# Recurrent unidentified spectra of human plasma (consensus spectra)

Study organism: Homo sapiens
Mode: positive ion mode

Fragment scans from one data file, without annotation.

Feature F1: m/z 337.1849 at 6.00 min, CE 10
(337.1850,100)
(86.0964,38)
(314.6734,38)
(314.1823,26)
(328.6710,22)
(132.1019,20)
(70.0288,19)
(187.1078,19)
(315.1752,10)
(215.1028,10)
(328.1795,9)
(169.0971,7)
(329.1736,6)
(238.0823,5)
(309.1564,5)
(319.6672,5)
(272.1297,4)
(88.0392,3)
(305.6687,3)
(293.1607,3)
(72.0806,2)
(315.6768,2)
(268.1288,2)
(87.0996,2)

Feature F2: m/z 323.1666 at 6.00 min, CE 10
(323.1659,100)
(282.9049,11)
(300.9163,5)
(159.0908,3)
(294.1670,2)
(205.0962,2)
(300.0328,1)
(277.0958,1)
(299.9054,1)
(318.9272,1)
(294.9413,1)
(300.8691,1)
(281.8949,1)
(294.8950,1)
(300.9896,1)
(263.8992,1)
(282.2213,1)
(317.8650,1)
(259.8915,1)
(258.8922,1)
(318.0434,1)
(304.8569,1)
(276.9025,1)
(164.9194,1)
(161.0175,1)
(188.0696,1)
(314.1608,1)
(277.8512,1)

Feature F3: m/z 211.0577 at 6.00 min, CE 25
(211.0577,100)
(56.9647,11)
(84.9596,9)
(70.0650,9)
(134.0964,8)
(88.9525,6)
(165.0070,5)
(113.9636,4)
(131.9742,4)
(146.9965,3)
(86.0963,3)
(97.9912,3)
(102.9701,3)
(116.0017,3)
(165.0910,2)
(151.0753,2)
(183.0176,2)
(193.0859,2)
(86.9556,2)
(100.9909,2)
(119.0014,2)
(114.9714,2)
(106.9630,2)
(142.9819,2)
(186.9650,2)
(187.0279,2)
(86.0599,2)
(120.9807,2)

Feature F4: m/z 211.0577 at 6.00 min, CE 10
(211.0577,100)
(188.0228,1)
(147.9897,1)
(134.0963,1)
(193.0859,1)

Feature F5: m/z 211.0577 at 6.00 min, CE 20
(211.0577,100)
(134.0963,3)
(84.9596,2)
(56.9646,2)
(165.0070,2)
(88.9524,2)
(70.0650,2)
(193.0859,1)
(97.9912,1)
(183.0177,1)
(113.9636,1)
(131.9742,1)
(116.0018,1)
(146.9966,1)
(147.9896,1)
(86.0963,1)
(102.9701,1)
(165.0910,1)
(188.0227,1)
(187.0280,1)
(151.0752,1)
(186.9648,1)
(189.0064,1)
(147.9448,1)
(114.9714,1)
(193.0970,1)
(80.9476,1)
(142.9818,1)

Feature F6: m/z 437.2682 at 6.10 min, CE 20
(437.2682,100)
(172.0968,20)
(351.7232,10)
(263.1601,9)
(245.1494,6)
(315.1969,4)
(428.2632,3)
(306.1915,3)
(352.2249,3)
(154.0862,2)
(173.1003,1)
(171.1129,1)
(428.7636,1)
(315.6987,1)
(364.7325,1)
(427.7704,1)
(342.2020,1)

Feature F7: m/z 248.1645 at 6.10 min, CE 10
(248.1644,100)

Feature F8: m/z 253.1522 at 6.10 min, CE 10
(253.1522,100)
(253.2523,1)

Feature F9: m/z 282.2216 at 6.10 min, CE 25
(282.2216,100)
(89.0597,3)
(134.0963,1)
(133.0857,1)
(178.2295,1)
(211.1351,1)
(57.0698,1)

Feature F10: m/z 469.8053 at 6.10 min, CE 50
(154.0862,100)
(171.1128,18)
(172.0968,17)
(153.1022,17)
(197.1284,17)
(196.1444,14)
(214.1550,10)
(155.0895,8)
(110.0965,5)

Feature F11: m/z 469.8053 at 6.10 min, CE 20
(469.8059,100)
(172.0968,7)
(215.1390,4)
(460.8004,4)
(171.1126,3)
(375.7473,2)
(154.0860,2)
(342.2021,1)
(461.2968,1)

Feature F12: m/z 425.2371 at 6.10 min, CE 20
(425.2372,100)

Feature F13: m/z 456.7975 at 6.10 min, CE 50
(154.0862,100)
(171.1128,25)
(196.1444,24)
(172.0968,19)
(153.1022,16)
(197.1285,15)
(155.0895,7)
(214.1551,7)
(184.1207,4)

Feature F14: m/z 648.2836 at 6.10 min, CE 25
(297.1194,100)
(244.0929,66)
(226.0824,65)
(219.1341,48)
(412.1461,45)
(269.1245,39)
(315.1300,38)
(499.1782,36)
(203.0664,28)
(274.1033,25)
(366.1408,23)
(349.1140,22)
(430.1572,20)
(387.1885,18)
(482.1509,18)
(101.0712,17)
(517.1882,17)
(316.1506,15)
(481.1669,14)
(252.0978,13)
(201.1234,12)
(186.0875,12)
(384.1515,12)
(187.0715,12)
(341.1822,11)
(500.1636,9)
(256.0930,9)
(395.1196,9)

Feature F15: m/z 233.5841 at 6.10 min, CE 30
(84.0446,100)
(183.1128,53)
(158.0125,35)
(72.0810,35)
(176.0231,33)
(102.0551,26)
(174.1489,19)
(220.0787,17)
(156.1384,16)
(186.0075,10)
(203.0339,10)
(216.1231,9)
(211.0735,9)
(151.9767,8)
(74.0602,7)
(86.0966,7)
(204.0181,7)
(84.9599,7)
(221.0446,6)
(216.1593,6)
(72.0446,6)
(213.0547,5)
(56.9650,5)
(140.0020,5)
(230.0812,5)
(223.0388,5)
(232.0128,5)
(132.0655,5)

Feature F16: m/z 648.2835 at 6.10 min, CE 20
(499.1781,100)
(648.2826,96)
(297.1194,93)
(412.1461,85)
(430.1567,67)
(315.1300,64)
(517.1886,62)
(244.0928,49)
(219.1341,41)
(630.2725,38)
(226.0824,30)
(612.2616,28)
(387.1880,28)
(269.1244,25)
(481.1670,25)
(405.1998,23)
(274.1038,20)
(203.0664,19)
(366.1409,19)
(384.1519,18)
(334.1609,18)
(482.1483,16)
(316.1504,12)
(349.1145,11)
(101.0710,11)
(613.2512,10)
(631.2608,9)
(354.1849,9)

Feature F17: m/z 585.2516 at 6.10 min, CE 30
(189.0872,100)
(217.0820,74)
(166.0864,60)
(120.0810,52)
(223.1078,34)
(171.0766,21)
(154.0501,19)
(102.0552,17)
(60.0447,13)
(129.1025,13)
(177.1024,13)
(126.0552,10)
(84.0811,10)
(346.1243,6)
(488.1422,6)
(422.1711,5)
(218.0858,5)
(190.0907,5)
(230.1499,5)
(244.0931,4)
(84.0447,4)
(167.0897,4)
(199.0716,4)

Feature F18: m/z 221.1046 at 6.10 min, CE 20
(221.1048,100)
(212.0996,32)
(190.0864,14)
(203.0942,3)
(181.0811,2)
(168.0733,1)

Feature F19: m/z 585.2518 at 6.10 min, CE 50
(120.0810,100)
(84.0811,65)
(129.1024,59)
(189.0872,51)
(126.0552,44)
(166.0865,38)
(102.0552,37)
(84.0447,35)
(60.0447,31)
(154.0501,29)
(171.0766,21)
(217.0821,16)
(144.0657,11)
(87.0556,11)
(177.1024,10)
(223.1080,7)
(121.0843,7)
(195.1131,7)
(230.1500,7)
(240.1344,7)
(85.0286,5)
(226.0826,5)
(98.0602,5)
(164.9207,5)
(172.0606,5)
(213.0870,4)
(244.0929,4)
(205.0975,4)

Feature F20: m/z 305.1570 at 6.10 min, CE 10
(305.1567,100)
(265.0231,14)
(283.0345,8)
(281.8755,5)
(276.8967,4)
(282.9720,4)
(264.9607,1)
(263.8981,1)
(282.8827,1)
(90.9762,1)
(264.8725,1)
(240.9994,1)
(247.0119,1)

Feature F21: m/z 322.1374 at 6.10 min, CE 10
(322.1372,100)
(233.0896,1)
(298.9744,1)
(112.0370,1)

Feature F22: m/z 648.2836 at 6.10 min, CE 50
(84.0447,100)
(181.0609,30)
(102.0553,30)
(252.0979,29)
(226.0824,29)
(86.0968,22)
(199.0715,22)
(141.0661,17)
(70.0291,14)
(157.0610,13)
(209.0559,12)
(87.0556,12)
(132.1022,12)
(60.0448,10)
(88.0396,10)
(139.0505,9)
(169.0610,8)
(166.0502,7)
(173.1286,7)
(101.0712,7)
(158.0927,6)
(129.0660,6)
(238.0824,6)
(349.1146,5)
(187.0715,5)
(175.0715,5)
(159.0765,5)
(198.0874,5)

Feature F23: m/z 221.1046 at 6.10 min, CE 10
(221.1049,100)
(212.0995,2)

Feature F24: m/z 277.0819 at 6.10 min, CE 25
(232.0842,100)
(277.0818,22)
(219.0764,15)
(210.0711,10)
(84.0442,8)
(184.0679,7)
(72.0806,7)
(220.0601,7)
(171.0601,6)
(245.0739,5)
(218.0870,4)

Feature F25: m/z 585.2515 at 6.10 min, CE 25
(217.0820,100)
(189.0871,88)
(166.0864,62)
(223.1077,48)
(120.0810,35)
(171.0765,13)
(346.1243,11)
(154.0500,10)
(102.0552,10)
(60.0447,9)
(177.1024,8)
(218.0858,7)
(129.1024,6)
(167.0897,5)
(126.0551,4)
(190.0907,4)
(447.1725,4)

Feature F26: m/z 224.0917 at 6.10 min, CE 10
(178.0863,100)
(224.0918,73)
(200.9724,10)
(179.0897,7)
(159.9693,6)

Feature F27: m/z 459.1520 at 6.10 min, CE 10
(459.1514,100)
(441.3200,1)

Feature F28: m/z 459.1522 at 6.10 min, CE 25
(459.1515,100)
(175.1440,60)
(285.0149,18)
(158.1176,4)
(176.1476,3)
(113.1073,3)

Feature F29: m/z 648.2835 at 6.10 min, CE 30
(226.0823,100)
(297.1193,71)
(244.0930,67)
(219.1341,47)
(269.1245,42)
(349.1140,34)
(203.0664,34)
(252.0980,30)
(274.1034,26)
(366.1408,22)
(84.0446,19)
(102.0552,18)
(187.0713,18)
(315.1301,17)
(186.0874,16)
(201.1236,16)
(412.1457,15)
(101.0711,15)
(316.1506,13)
(256.0930,12)
(499.1782,12)
(199.0716,11)
(132.1020,11)
(86.0967,11)
(482.1523,10)
(298.1036,10)
(216.0983,9)
(175.0715,9)

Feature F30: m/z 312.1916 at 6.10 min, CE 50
(124.0757,100)
(154.0862,58)
(57.0699,16)
(144.1019,15)
(84.9597,15)
(82.0652,14)
(55.0543,12)
(126.0914,9)
(192.9108,9)
(110.0599,9)
(95.0855,7)
(81.0699,7)
(67.0543,7)
(69.0699,6)
(260.9334,6)
(174.8999,6)
(91.0541,5)
(153.1022,5)
(62.0599,5)
(56.9648,5)
(83.0490,4)
(71.0854,4)
(125.0790,4)

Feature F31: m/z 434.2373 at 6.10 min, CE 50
(434.2371,100)
(154.0862,75)
(416.2266,70)
(264.1317,35)
(303.1314,22)
(197.1284,13)
(306.1899,11)
(388.1955,11)
(136.0844,11)
(193.0947,9)
(172.0968,9)
(417.2295,9)
(153.1022,8)
(289.1635,8)
(263.1156,8)
(196.1443,7)
(155.0895,6)
(110.0964,6)
(126.0913,6)
(110.0600,6)
(82.0652,6)
(288.1790,5)
(246.1210,5)
(320.1579,5)
(171.1127,4)
(398.2160,4)
(102.0912,3)
(372.2366,3)

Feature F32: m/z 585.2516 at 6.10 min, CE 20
(217.0820,100)
(223.1078,48)
(189.0871,45)
(166.0864,44)
(120.0810,17)
(346.1242,17)
(585.2508,9)
(218.0860,6)
(447.1718,6)
(171.0765,4)
(102.0552,4)

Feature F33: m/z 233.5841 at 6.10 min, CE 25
(84.0446,100)
(220.0786,57)
(183.1128,56)
(211.0734,40)
(102.0551,26)
(158.0125,25)
(72.0810,23)
(176.0231,20)
(174.1489,13)
(203.0339,13)
(216.1230,10)
(230.0810,9)
(156.1384,8)
(171.0645,8)
(210.9508,8)
(74.0602,7)
(151.9767,7)
(216.1595,7)
(221.0446,7)
(186.0075,7)
(184.0679,6)
(212.0703,6)
(72.0446,6)
(86.0966,6)
(84.9599,6)
(204.0177,6)
(145.9661,6)
(100.0394,5)

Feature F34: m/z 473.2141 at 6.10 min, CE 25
(311.1343,100)
(283.1393,68)
(133.0595,16)
(382.1718,16)
(312.1375,13)
(318.1496,11)
(129.0646,10)
(212.1020,10)
(284.1435,7)
(240.0970,7)
(101.0695,6)
(183.0753,6)
(161.0173,6)
(420.2026,5)
(405.0439,5)
(264.1004,4)
(464.2083,4)
(155.0802,4)

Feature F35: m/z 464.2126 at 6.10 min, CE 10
(380.6763,100)
(464.2121,58)
(120.0806,49)
(458.2089,41)
(381.1785,38)
(389.6773,35)
(458.5434,25)
(307.1406,22)
(452.2051,20)
(316.1435,19)
(375.6798,17)
(454.1989,17)
(390.1793,12)
(182.0811,12)
(371.6685,12)
(293.1405,11)
(452.5393,10)
(458.8773,9)
(298.1380,8)
(454.7009,8)
(381.6791,7)
(366.6741,6)
(376.1812,5)
(397.2088,5)
(269.1131,5)
(302.1455,4)

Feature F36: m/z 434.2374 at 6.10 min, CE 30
(434.2373,100)
(154.0863,7)
(172.0968,3)
(416.2269,3)
(197.1285,2)
(264.1319,1)
(215.1390,1)
(171.1129,1)
(263.1157,1)
(184.1205,1)
(155.0896,1)

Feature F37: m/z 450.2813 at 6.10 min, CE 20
(450.2813,100)
(401.9234,61)
(402.2579,39)
(444.2778,32)
(172.0969,31)
(171.1128,16)
(373.7365,15)
(263.1601,8)
(189.1233,7)
(345.2217,7)
(154.0863,6)
(444.9476,6)
(419.2678,5)
(387.9104,5)
(215.1392,4)
(374.2382,4)
(407.9338,4)
(400.2496,4)
(197.1289,3)

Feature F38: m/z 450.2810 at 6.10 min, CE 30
(172.0968,100)
(154.0863,68)
(171.1128,34)
(197.1285,27)
(263.1601,23)
(288.1918,22)
(401.9234,20)
(373.7360,17)
(184.1205,15)
(327.7125,12)
(402.2575,10)
(215.1389,8)
(367.2344,8)
(189.1233,8)
(173.1000,8)
(270.1811,7)
(345.2223,7)
(379.2558,6)
(374.2378,6)
(155.0895,5)
(245.1495,5)
(214.1549,5)
(342.2024,4)

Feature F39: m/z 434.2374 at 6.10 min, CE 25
(434.2373,100)
(154.0861,3)
(172.0967,3)
(197.1286,1)
(215.1390,1)
(171.1127,1)
(416.2267,1)

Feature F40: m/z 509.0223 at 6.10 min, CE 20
(509.0217,100)
(504.7701,8)
(504.5188,8)
(505.0203,5)
(505.2726,2)
(476.4991,1)
(505.5199,1)
(86.0944,1)
(491.5994,1)
(476.7500,1)
(344.1637,1)
(491.9326,1)
(161.0170,1)
(476.2500,1)

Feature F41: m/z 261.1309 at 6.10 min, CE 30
(261.1309,100)
(86.0962,9)
(84.0442,4)
(193.0171,4)
(132.1017,3)
(198.1120,1)
(132.0334,1)
(120.0807,1)
(158.8425,1)

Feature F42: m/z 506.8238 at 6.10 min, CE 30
(154.0863,100)
(385.2445,79)
(172.0968,70)
(506.8241,52)
(215.1391,49)
(171.1128,48)
(342.2024,37)
(476.3080,26)
(367.2339,21)
(232.1655,21)
(269.1732,20)
(412.7663,18)
(197.1286,16)
(386.2478,15)
(412.2740,15)
(354.2260,12)
(434.2867,12)
(349.2345,12)
(306.2032,11)
(214.1550,11)
(155.0895,8)
(413.2685,8)
(327.7113,8)
(497.8212,8)
(327.2206,6)
(391.2447,6)
(196.1447,6)
(173.1001,6)

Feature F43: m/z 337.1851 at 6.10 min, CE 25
(86.0966,100)
(308.8078,25)
(187.1078,24)
(273.8477,16)
(132.1021,13)
(326.8187,12)
(88.0395,10)
(314.8553,9)
(246.9587,8)
(290.8771,8)
(72.0810,8)
(246.8074,7)
(84.9599,7)
(274.8025,7)
(272.8668,6)
(272.8361,6)
(290.9476,6)
(87.0998,6)
(318.7915,5)
(255.8817,5)
(313.9169,5)
(308.8501,5)
(298.8232,4)
(313.8928,4)
(329.1570,4)
(221.8757,4)
(269.9291,4)

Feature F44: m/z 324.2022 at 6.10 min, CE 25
(172.0968,100)
(230.1442,79)
(154.0863,65)
(221.1389,16)
(288.1915,15)
(263.1599,11)
(197.1286,9)
(196.1443,9)
(214.1549,9)
(305.2182,7)
(173.1002,6)
(184.1207,5)
(270.1811,5)
(171.1128,5)
(155.0897,4)

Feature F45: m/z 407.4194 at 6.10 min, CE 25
(86.0966,100)
(365.8297,79)
(129.1023,62)
(383.7999,59)
(72.0809,37)
(84.0809,27)
(364.8454,26)
(365.7914,25)
(376.8774,23)
(110.0715,22)
(404.0175,22)
(347.8174,20)
(407.4195,20)
(366.8299,18)
(343.8539,17)
(334.8073,17)
(107.0490,16)
(370.8737,14)
(336.8028,14)
(384.8043,14)
(132.1018,13)
(286.1513,13)
(377.2112,12)
(335.8060,12)
(389.8414,11)
(344.1888,11)
(60.0444,11)
(403.8181,11)

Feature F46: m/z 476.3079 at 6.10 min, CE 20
(476.3078,100)
(385.2445,8)
(305.2183,6)
(214.1551,6)
(263.1601,3)
(172.0969,3)
(458.2975,2)
(154.0863,2)
(215.1393,1)
(196.1443,1)
(459.2797,1)
(171.1128,1)
(245.1496,1)
(386.2477,1)
(232.1652,1)
(367.2334,1)
(306.2216,1)
(342.2021,1)
(441.2025,1)

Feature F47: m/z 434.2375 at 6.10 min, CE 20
(434.2373,100)
(172.0969,2)
(154.0863,1)
(371.2412,1)
(371.9107,1)
(171.1130,1)
(215.1392,1)

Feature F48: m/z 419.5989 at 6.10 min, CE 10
(71.0854,100)
(85.1009,59)
(149.0229,53)
(370.1360,44)
(127.1480,30)
(362.1489,17)

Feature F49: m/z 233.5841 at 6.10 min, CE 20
(220.0786,100)
(211.0733,69)
(84.0446,57)
(183.1128,24)
(102.0550,10)
(184.0681,10)
(210.9506,9)
(203.0340,8)
(229.0840,6)
(72.0810,6)
(216.1230,6)
(158.0124,6)
(225.0707,5)
(171.0644,5)
(185.9610,5)
(74.0601,5)
(176.0229,5)
(230.0812,5)
(221.0444,5)
(145.9660,5)
(228.9611,5)
(174.1488,4)
(216.1592,4)
(101.0710,4)
(86.0966,4)

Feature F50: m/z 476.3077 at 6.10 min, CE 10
(476.3077,100)
(475.2940,1)

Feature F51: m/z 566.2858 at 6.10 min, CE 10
(566.2857,100)
(565.2987,2)
(565.5563,1)
(566.5548,1)
